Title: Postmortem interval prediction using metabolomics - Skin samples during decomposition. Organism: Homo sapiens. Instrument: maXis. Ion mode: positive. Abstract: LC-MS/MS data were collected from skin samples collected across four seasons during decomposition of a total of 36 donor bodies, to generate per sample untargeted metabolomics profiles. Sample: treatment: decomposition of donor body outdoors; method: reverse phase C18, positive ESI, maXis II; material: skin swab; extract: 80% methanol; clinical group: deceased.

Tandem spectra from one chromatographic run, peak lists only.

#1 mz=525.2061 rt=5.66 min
mz | Relative
95.035 | 11
105.036 | 7
107.075 | 9
135.121 | 10
137.058 | 9
139.108 | 8
149.053 | 9
150.064 | 9
179.116 | 8
193.162 | 8
195.093 | 8
253.143 | 23
261.090 | 10
261.116 | 11
262.113 | 9
263.141 | 10
267.169 | 8
293.150 | 9
305.082 | 10
319.210 | 10
328.183 | 8
351.162 | 9
364.729 | 9
367.164 | 8
409.126 | 10
493.380 | 10
522.394 | 8
525.203 | 100

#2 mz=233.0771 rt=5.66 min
mz | Relative
100.995 | 4
101.024 | 12
136.117 | 3
158.088 | 5
159.095 | 3
160.951 | 2
191.037 | 2
215.125 | 2
233.074 | 100

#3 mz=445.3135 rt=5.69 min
mz | Relative
109.101 | 2
143.109 | 2
148.089 | 2
149.037 | 2
169.088 | 2
185.123 | 2
200.144 | 2
203.137 | 2
219.048 | 2
233.018 | 2
234.090 | 2
243.164 | 2
248.129 | 2
259.033 | 4
261.107 | 2
277.152 | 2
278.150 | 2
328.651 | 2
330.212 | 3
340.278 | 2
347.088 | 2
347.210 | 2
351.191 | 2
426.374 | 2
428.320 | 2
443.286 | 3
443.346 | 2
445.314 | 100

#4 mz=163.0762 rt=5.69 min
mz | Relative
105.029 | 29
163.075 | 100

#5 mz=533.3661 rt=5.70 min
mz | Relative
114.051 | 3
163.129 | 3
205.090 | 3
227.109 | 2
233.138 | 3
249.148 | 3
260.187 | 3
261.111 | 3
263.168 | 4
267.065 | 2
294.042 | 3
313.239 | 6
314.063 | 3
315.146 | 3
325.188 | 3
331.169 | 3
334.236 | 3
346.300 | 3
359.250 | 3
365.119 | 3
413.257 | 4
415.274 | 2
419.249 | 3
473.335 | 3
530.351 | 5
531.144 | 3
531.363 | 13
533.365 | 100

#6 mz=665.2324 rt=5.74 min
mz | Relative
337.103 | 86
338.105 | 17
339.113 | 3
350.980 | 1
351.117 | 100
352.071 | 2
352.122 | 21
353.123 | 3
663.428 | 2

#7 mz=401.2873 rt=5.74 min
mz | Relative
105.036 | 3
123.050 | 3
149.042 | 3
149.061 | 2
161.126 | 4
177.021 | 2
196.990 | 2
197.023 | 3
197.110 | 2
199.077 | 3
223.101 | 2
224.117 | 3
227.172 | 2
271.081 | 3
272.980 | 3
303.019 | 2
311.220 | 2
315.181 | 2
317.199 | 2
330.145 | 3
368.249 | 2
369.147 | 2
383.277 | 2
393.102 | 2
399.062 | 3
399.261 | 4
399.294 | 4
401.286 | 100

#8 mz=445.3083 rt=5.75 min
mz | Relative
99.078 | 2
105.036 | 4
106.041 | 4
131.063 | 3
158.979 | 2
197.092 | 3
233.077 | 8
241.047 | 2
242.022 | 2
267.220 | 2
277.134 | 5
277.220 | 3
287.087 | 4
315.064 | 3
315.110 | 3
318.145 | 3
374.736 | 2
386.244 | 2
387.237 | 3
395.326 | 2
405.942 | 3
407.068 | 3
407.339 | 2
410.327 | 3
412.352 | 2
443.299 | 3
443.333 | 3
445.313 | 100

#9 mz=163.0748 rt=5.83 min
mz | Relative
105.033 | 35
106.038 | 2
106.993 | 1
137.887 | 1
163.073 | 100

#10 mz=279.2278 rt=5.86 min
mz | Relative
81.068 | 43
95.085 | 100
111.116 | 38
121.098 | 39
123.117 | 38
124.125 | 38
135.116 | 59
149.124 | 27
161.128 | 37
163.159 | 39
180.091 | 41
191.085 | 27
197.147 | 50
210.135 | 38
217.104 | 22
222.108 | 17
259.195 | 36
261.224 | 46
263.269 | 11
273.127 | 23
277.212 | 13

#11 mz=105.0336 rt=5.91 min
mz | Relative
105.011 | 20
105.031 | 100

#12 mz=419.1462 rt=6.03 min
mz | Relative
97.102 | 25
136.125 | 15
149.057 | 79
150.013 | 10
171.120 | 17
175.114 | 19
189.109 | 17
190.950 | 18
207.094 | 29
233.049 | 14
235.054 | 15
253.084 | 100
253.938 | 8
254.085 | 10
277.194 | 22
278.220 | 15
353.120 | 18
355.206 | 13
357.218 | 15
374.197 | 18
399.210 | 12
402.276 | 9
416.224 | 15
416.316 | 14
417.164 | 37
417.227 | 69
417.294 | 16
417.316 | 15

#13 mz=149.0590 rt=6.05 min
mz | Relative
105.033 | 26
149.060 | 100

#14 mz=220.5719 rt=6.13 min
mz | Relative
105.034 | 100
163.058 | 30
163.077 | 82
164.078 | 37
174.992 | 24
179.009 | 32
209.033 | 23
215.018 | 50

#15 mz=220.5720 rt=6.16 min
mz | Relative
105.033 | 30
123.043 | 3
163.034 | 6
163.053 | 23
163.075 | 100
191.052 | 5
197.009 | 7
202.007 | 5
209.047 | 10
215.013 | 9
218.072 | 9

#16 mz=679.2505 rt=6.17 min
mz | Relative
163.075 | 2
177.108 | 2
184.077 | 1
185.013 | 1
209.118 | 1
229.090 | 1
247.198 | 1
291.238 | 2
305.216 | 1
337.105 | 31
337.204 | 3
337.238 | 1
338.111 | 7
339.112 | 1
340.051 | 2
365.135 | 100
366.135 | 20
367.128 | 4
677.458 | 1

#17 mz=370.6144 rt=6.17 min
mz | Relative
97.090 | 18
105.032 | 44
143.106 | 14
149.006 | 18
163.031 | 17
163.073 | 100
164.084 | 14
179.169 | 15
209.023 | 7
241.100 | 10
249.177 | 8
251.059 | 15
253.012 | 12
254.965 | 12
261.120 | 11
277.218 | 11
311.029 | 10
311.059 | 18
317.023 | 7
336.177 | 11
342.264 | 4
351.272 | 5
354.311 | 8
368.148 | 35

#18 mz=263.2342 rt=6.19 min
mz | Relative
95.083 | 15
107.088 | 4
121.106 | 8
122.998 | 7
123.122 | 7
137.102 | 6
147.091 | 11
148.124 | 6
165.160 | 12
176.225 | 4
183.140 | 5
189.158 | 7
191.184 | 7
203.181 | 3
204.186 | 17
217.077 | 6
217.197 | 5
245.159 | 7
245.219 | 27
246.221 | 2
247.199 | 6
261.094 | 11
261.118 | 16
263.233 | 100

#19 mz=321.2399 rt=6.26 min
mz | Relative
105.075 | 38
109.103 | 36
111.094 | 25
135.110 | 19
155.114 | 13
160.083 | 24
161.130 | 34
193.155 | 24
194.132 | 42
201.184 | 17
220.083 | 29
231.176 | 25
239.132 | 17
257.145 | 84
260.187 | 19
275.153 | 100
281.191 | 25
281.254 | 28
297.124 | 12
298.131 | 14
303.182 | 14
303.236 | 60
304.254 | 19
319.122 | 31
319.199 | 14
319.232 | 19
319.287 | 26

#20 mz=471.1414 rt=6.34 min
mz | Relative
99.033 | 3
117.075 | 3
121.061 | 3
147.078 | 3
149.066 | 10
152.106 | 3
163.076 | 3
167.110 | 6
171.101 | 3
189.129 | 5
203.110 | 3
205.152 | 4
207.048 | 4
233.081 | 3
240.087 | 4
253.122 | 4
257.240 | 7
261.109 | 13
265.165 | 3
269.038 | 3
279.251 | 3
359.184 | 3
371.219 | 4
396.264 | 3
435.313 | 3
451.359 | 3
469.310 | 6
471.140 | 100

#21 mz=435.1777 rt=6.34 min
mz | Relative
121.069 | 5
127.143 | 4
195.137 | 5
209.102 | 5
230.158 | 6
239.152 | 6
241.135 | 5
241.215 | 4
243.092 | 6
244.089 | 3
265.132 | 8
267.152 | 4
271.221 | 6
332.192 | 5
349.197 | 4
379.261 | 5
382.277 | 7
389.312 | 4
415.314 | 4
415.351 | 4
419.001 | 5
419.339 | 4
433.059 | 6
433.180 | 5
433.213 | 7
433.285 | 13
433.391 | 5
435.171 | 100

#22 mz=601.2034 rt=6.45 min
mz | Relative
89.055 | 4
114.136 | 4
133.088 | 5
177.106 | 8
179.092 | 3
179.158 | 3
221.138 | 8
233.079 | 10
261.112 | 13
261.222 | 4
262.101 | 3
263.199 | 4
272.249 | 6
304.112 | 4
337.107 | 4
338.107 | 5
365.039 | 3
365.088 | 14
365.134 | 69
366.129 | 4
372.264 | 4
381.094 | 8
389.246 | 3
507.191 | 4
526.286 | 4
591.359 | 4
599.461 | 9
601.199 | 100

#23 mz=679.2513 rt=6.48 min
mz | Relative
133.091 | 2
168.113 | 2
177.117 | 2
191.040 | 1
197.136 | 1
233.064 | 1
243.098 | 2
332.274 | 1
335.176 | 2
337.104 | 54
338.061 | 2
338.107 | 11
339.101 | 3
340.112 | 2
363.976 | 2
365.016 | 4
365.134 | 100
366.058 | 2
366.137 | 26
367.142 | 4
385.251 | 1
470.313 | 2
525.371 | 1
661.440 | 3
663.462 | 1
677.336 | 3
677.375 | 4
677.436 | 9

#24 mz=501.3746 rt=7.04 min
mz | Relative
88.038 | 2
133.066 | 2
175.137 | 2
177.123 | 1
177.152 | 1
191.108 | 2
205.129 | 2
211.144 | 2
213.154 | 2
225.119 | 3
250.119 | 1
252.222 | 2
261.080 | 2
261.114 | 3
275.312 | 2
307.203 | 2
319.229 | 2
340.178 | 1
349.260 | 2
369.281 | 2
386.217 | 2
498.281 | 2
498.348 | 2
498.393 | 2
499.236 | 2
499.284 | 2
499.371 | 27
501.375 | 100

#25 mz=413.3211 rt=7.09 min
mz | Relative
93.070 | 4
105.073 | 2
107.083 | 2
109.094 | 3
117.068 | 2
131.079 | 2
148.058 | 2
159.113 | 3
162.096 | 2
163.068 | 2
177.130 | 2
177.141 | 2
177.162 | 3
211.164 | 2
233.123 | 2
235.141 | 2
237.222 | 2
255.182 | 2
257.231 | 2
275.277 | 4
279.195 | 3
287.224 | 2
353.225 | 2
395.316 | 2
395.362 | 2
411.256 | 2
411.363 | 23
413.320 | 100

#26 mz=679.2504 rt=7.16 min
mz | Relative
159.143 | 2
163.084 | 2
184.063 | 2
219.095 | 2
226.988 | 2
229.108 | 2
243.054 | 2
261.113 | 2
275.243 | 2
303.103 | 2
303.154 | 2
306.115 | 2
337.100 | 43
338.102 | 14
365.134 | 100
366.104 | 13
366.140 | 23
367.131 | 6
369.305 | 2
375.179 | 2
493.357 | 2
498.406 | 2
554.317 | 2
637.404 | 2
643.528 | 2
676.435 | 2
677.364 | 2
677.473 | 10

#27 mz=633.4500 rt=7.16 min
mz | Relative
151.100 | 6
195.171 | 4
199.093 | 11
209.120 | 4
218.141 | 4
230.157 | 6
245.094 | 4
293.203 | 5
305.030 | 4
335.263 | 5
336.046 | 6
338.226 | 4
365.102 | 5
375.280 | 5
389.205 | 4
421.214 | 5
439.316 | 4
446.300 | 5
464.383 | 4
469.257 | 4
507.176 | 4
527.264 | 4
555.356 | 5
615.413 | 4
630.452 | 5
631.243 | 4
631.413 | 8
633.449 | 100

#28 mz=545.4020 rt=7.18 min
mz | Relative
117.090 | 1
123.050 | 1
133.080 | 1
133.092 | 1
167.100 | 1
174.135 | 1
189.174 | 2
233.035 | 1
233.083 | 1
233.129 | 1
249.144 | 1
301.217 | 1
303.152 | 1
314.111 | 1
325.238 | 2
330.201 | 1
337.106 | 26
338.024 | 2
338.106 | 4
345.161 | 1
349.240 | 1
405.253 | 1
411.135 | 1
424.356 | 1
499.162 | 1
543.314 | 1
543.343 | 1
545.401 | 100

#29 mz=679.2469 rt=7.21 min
mz | Relative
91.058 | 2
99.080 | 1
133.173 | 2
155.070 | 1
169.101 | 1
222.163 | 2
223.131 | 1
241.148 | 1
277.210 | 2
337.105 | 52
338.050 | 1
338.106 | 13
339.098 | 1
339.116 | 1
364.994 | 2
365.135 | 100
366.077 | 1
366.140 | 24
367.136 | 2
367.162 | 2
373.233 | 2
379.211 | 1
495.284 | 1
675.390 | 1
676.479 | 1
677.230 | 3
677.346 | 2
677.480 | 37

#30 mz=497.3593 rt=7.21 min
mz | Relative
97.105 | 7
107.089 | 5
156.105 | 6
167.049 | 6
173.117 | 6
177.114 | 5
201.078 | 5
212.128 | 7
263.213 | 5
271.226 | 8
283.172 | 21
295.208 | 7
315.166 | 12
327.065 | 7
383.125 | 13
397.251 | 7
439.188 | 5
461.323 | 6
466.336 | 5
479.351 | 20
479.387 | 13
480.395 | 9
480.417 | 8
481.410 | 6
483.366 | 9
495.258 | 69
495.301 | 13
497.362 | 100

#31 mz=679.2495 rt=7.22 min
mz | Relative
88.044 | 2
119.088 | 2
149.128 | 2
153.127 | 1
243.114 | 1
255.133 | 1
261.157 | 1
275.190 | 1
325.205 | 2
337.006 | 2
337.041 | 3
337.102 | 53
338.109 | 10
339.106 | 3
365.024 | 2
365.136 | 100
366.138 | 19
367.132 | 3
378.244 | 1
537.848 | 1
555.202 | 2
604.376 | 1
660.468 | 1
676.424 | 1
677.245 | 5
677.300 | 2
677.412 | 9
677.483 | 53

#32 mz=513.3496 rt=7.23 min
mz | Relative
92.049 | 8
174.135 | 9
217.140 | 8
269.136 | 7
279.158 | 8
297.137 | 7
312.183 | 8
313.205 | 8
313.250 | 8
328.222 | 7
329.096 | 8
373.182 | 9
384.081 | 9
397.248 | 11
397.280 | 22
398.267 | 8
411.290 | 7
430.302 | 8
437.259 | 8
455.305 | 9
456.187 | 9
475.378 | 8
497.325 | 8
510.388 | 10
511.310 | 22
511.353 | 22
511.420 | 11
513.355 | 100

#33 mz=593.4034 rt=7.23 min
mz | Relative
129.934 | 6
133.089 | 9
178.134 | 7
183.106 | 9
271.182 | 8
277.151 | 12
337.107 | 7
351.182 | 7
393.331 | 13
395.356 | 9
397.379 | 11
398.383 | 10
411.367 | 44
412.362 | 31
413.381 | 17
414.376 | 12
429.353 | 10
429.392 | 8
430.365 | 10
431.390 | 31
442.271 | 7
590.295 | 7
590.403 | 10
590.447 | 8
590.875 | 7
591.313 | 9
591.412 | 13
593.406 | 100

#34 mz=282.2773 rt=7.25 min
mz | Relative
97.099 | 12
105.039 | 10
111.098 | 8
115.065 | 8
125.108 | 8
125.135 | 11
135.123 | 10
137.132 | 10
139.114 | 6
143.062 | 5
157.101 | 2
167.089 | 8
183.186 | 7
203.177 | 7
205.186 | 5
207.173 | 5
209.172 | 3
212.174 | 7
239.169 | 6
247.225 | 7
263.236 | 5
264.155 | 3
265.248 | 20
266.265 | 14
282.276 | 100

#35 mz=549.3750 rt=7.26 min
mz | Relative
105.062 | 3
107.084 | 4
110.104 | 4
120.052 | 5
131.068 | 4
171.052 | 4
223.176 | 4
225.033 | 4
229.132 | 4
229.189 | 3
233.084 | 7
238.140 | 4
241.139 | 3
255.180 | 3
257.135 | 3
267.017 | 4
270.231 | 3
336.998 | 3
337.102 | 49
338.104 | 6
361.270 | 5
483.288 | 4
532.391 | 4
546.355 | 4
546.405 | 10
547.310 | 4
547.346 | 11
549.378 | 100

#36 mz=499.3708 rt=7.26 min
mz | Relative
165.086 | 2
175.138 | 2
179.093 | 2
196.112 | 2
201.158 | 2
206.999 | 2
241.222 | 2
243.188 | 2
259.224 | 2
261.097 | 2
261.119 | 3
263.123 | 2
269.078 | 2
271.186 | 2
278.194 | 2
285.154 | 2
289.175 | 2
295.214 | 2
315.193 | 2
341.203 | 2
408.694 | 2
480.284 | 2
482.382 | 2
483.359 | 3
494.322 | 2
497.315 | 6
497.361 | 16
499.371 | 100

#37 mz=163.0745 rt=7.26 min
mz | Relative
90.663 | 3
105.031 | 54
106.037 | 10
163.073 | 100

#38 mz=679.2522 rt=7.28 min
mz | Relative
158.074 | 3
171.053 | 1
176.087 | 2
235.084 | 1
285.223 | 1
297.235 | 2
337.041 | 3
337.103 | 41
338.043 | 2
338.111 | 13
365.048 | 2
365.136 | 100
366.057 | 3
366.143 | 13
369.273 | 2
421.299 | 2
448.304 | 1
466.429 | 1
514.406 | 20
515.359 | 2
515.411 | 7
621.415 | 1
636.398 | 1
676.451 | 2
676.527 | 1
677.221 | 2
677.318 | 2
677.449 | 5

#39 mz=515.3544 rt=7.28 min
mz | Relative
95.077 | 5
109.065 | 5
157.096 | 4
178.064 | 7
204.075 | 4
214.088 | 5
229.145 | 5
261.108 | 4
263.166 | 4
272.087 | 4
279.166 | 4
283.213 | 6
287.261 | 4
299.196 | 6
303.160 | 5
307.174 | 5
329.057 | 6
346.212 | 5
347.203 | 8
381.280 | 4
397.269 | 5
455.326 | 5
484.224 | 4
497.300 | 5
512.331 | 5
513.328 | 19
513.357 | 19
515.357 | 100

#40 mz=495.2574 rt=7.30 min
mz | Relative
137.046 | 6
147.096 | 5
181.079 | 5
193.098 | 5
203.178 | 6
206.087 | 8
212.166 | 6
234.018 | 7
239.077 | 5
267.141 | 5
283.157 | 6
307.044 | 6
359.338 | 5
371.315 | 5
393.191 | 5
440.203 | 6
441.256 | 6
441.371 | 6
455.257 | 5
458.372 | 7
475.373 | 5
479.378 | 5
479.420 | 5
492.334 | 5
493.252 | 6
493.341 | 5
493.373 | 9
495.262 | 100

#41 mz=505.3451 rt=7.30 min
mz | Relative
87.046 | 7
93.071 | 3
95.084 | 4
141.053 | 6
143.100 | 4
189.129 | 4
225.039 | 4
233.074 | 3
257.081 | 4
267.148 | 3
283.074 | 4
337.154 | 4
340.987 | 4
353.213 | 4
361.300 | 4
377.165 | 6
377.198 | 4
378.207 | 4
467.299 | 4
470.370 | 4
488.287 | 5
488.374 | 4
502.297 | 4
502.360 | 36
502.588 | 5
503.342 | 10
503.379 | 12
505.348 | 100

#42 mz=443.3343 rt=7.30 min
mz | Relative
95.054 | 8
95.085 | 16
121.092 | 7
161.132 | 9
177.025 | 8
181.136 | 12
191.172 | 8
199.145 | 7
204.179 | 7
233.025 | 9
287.253 | 12
313.212 | 9
315.098 | 13
333.112 | 12
333.209 | 8
341.287 | 10
355.219 | 7
371.157 | 12
379.303 | 8
423.380 | 18
424.371 | 9
425.307 | 7
425.342 | 11
426.357 | 8
441.286 | 10
441.328 | 35
441.390 | 16
443.340 | 100

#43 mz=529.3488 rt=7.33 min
mz | Relative
95.033 | 43
121.057 | 58
127.147 | 46
133.092 | 61
154.088 | 63
159.083 | 75
177.159 | 43
192.035 | 55
195.143 | 48
198.052 | 67
261.112 | 47
291.226 | 71
299.253 | 67
311.229 | 47
313.234 | 92
319.188 | 50
323.104 | 46
329.204 | 43
355.221 | 55
359.222 | 63
393.200 | 46
411.266 | 50
491.317 | 44
527.127 | 58
527.291 | 100
527.339 | 77
527.387 | 61
527.456 | 53

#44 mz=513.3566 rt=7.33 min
mz | Relative
134.094 | 16
135.034 | 17
177.107 | 16
188.999 | 17
192.150 | 17
199.132 | 17
217.118 | 19
231.117 | 20
233.078 | 30
249.154 | 17
263.089 | 19
270.167 | 18
271.099 | 16
283.064 | 16
289.166 | 21
337.120 | 15
348.211 | 17
397.261 | 76
398.274 | 43
399.225 | 20
415.278 | 34
423.209 | 17
443.310 | 18
455.287 | 34
457.341 | 17
481.329 | 18
483.292 | 21
511.348 | 100

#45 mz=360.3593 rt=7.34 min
mz | Relative
85.065 | 3
91.055 | 14
92.057 | 2
105.037 | 3
119.068 | 2
151.089 | 3
155.107 | 2
155.152 | 3
163.052 | 10
163.075 | 19
164.083 | 3
175.137 | 2
178.166 | 4
195.164 | 3
203.153 | 3
233.062 | 3
257.230 | 5
268.296 | 21
269.301 | 3
325.268 | 2
325.286 | 2
332.752 | 3
341.289 | 3
343.301 | 5
344.161 | 3
344.288 | 4
358.217 | 2
360.357 | 100

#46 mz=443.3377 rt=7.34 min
mz | Relative
97.104 | 25
127.103 | 24
134.101 | 25
137.121 | 32
146.109 | 26
153.123 | 25
183.110 | 25
187.102 | 27
193.191 | 26
195.135 | 23
198.135 | 31
209.010 | 27
233.065 | 26
241.060 | 27
241.183 | 25
259.250 | 28
275.260 | 23
310.315 | 30
389.172 | 25
417.328 | 30
423.367 | 25
424.324 | 29
425.380 | 70
426.258 | 28
426.372 | 24
427.331 | 44
441.323 | 100
441.376 | 25

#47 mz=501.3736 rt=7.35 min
mz | Relative
95.087 | 8
163.111 | 5
165.127 | 4
167.037 | 5
186.146 | 5
216.185 | 5
227.131 | 6
231.032 | 5
234.156 | 6
261.056 | 5
261.096 | 11
266.207 | 5
308.265 | 4
333.161 | 4
377.234 | 4
379.141 | 5
396.262 | 4
399.284 | 4
411.312 | 4
411.343 | 4
456.105 | 4
466.351 | 6
480.372 | 5
482.387 | 4
498.333 | 9
498.372 | 9
499.377 | 100
501.372 | 62

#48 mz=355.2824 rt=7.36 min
mz | Relative
89.016 | 55
106.137 | 58
117.076 | 39
118.086 | 69
119.939 | 29
133.099 | 43
163.126 | 10
222.055 | 35
270.302 | 30
319.289 | 27
331.304 | 100
332.289 | 28
332.321 | 35
339.264 | 38
349.203 | 44
353.224 | 43

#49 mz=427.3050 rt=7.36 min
mz | Relative
108.090 | 36
125.130 | 35
127.110 | 39
135.116 | 53
145.071 | 46
177.178 | 41
197.129 | 44
214.159 | 45
214.198 | 37
246.194 | 44
246.241 | 39
266.264 | 37
267.090 | 43
269.194 | 44
271.211 | 35
273.221 | 51
291.185 | 36
301.136 | 57
331.273 | 38
367.261 | 39
367.306 | 51
392.318 | 44
393.353 | 84
407.334 | 47
409.356 | 44
411.322 | 100
411.363 | 58
425.256 | 36

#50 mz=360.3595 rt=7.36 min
mz | Relative
91.054 | 12
92.059 | 3
93.071 | 5
105.031 | 8
119.084 | 3
135.105 | 4
139.111 | 4
163.037 | 4
163.077 | 32
164.085 | 3
169.041 | 3
179.098 | 4
191.179 | 3
195.173 | 4
223.170 | 3
246.149 | 4
265.218 | 4
268.266 | 5
268.303 | 18
269.304 | 3
273.201 | 4
301.203 | 3
323.275 | 4
341.283 | 5
343.171 | 3
343.319 | 3
344.295 | 3
360.357 | 100

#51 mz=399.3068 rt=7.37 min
mz | Relative
107.089 | 6
126.030 | 7
138.101 | 6
143.059 | 5
157.091 | 4
159.123 | 10
169.103 | 6
177.843 | 2
212.141 | 4
271.055 | 5
281.216 | 5
287.267 | 3
311.204 | 2
311.281 | 5
314.219 | 5
323.160 | 2
327.278 | 6
343.260 | 5
379.316 | 12
380.317 | 6
383.328 | 5
386.119 | 3
396.362 | 4
397.091 | 2
397.220 | 3
397.288 | 12
397.330 | 16
399.305 | 100
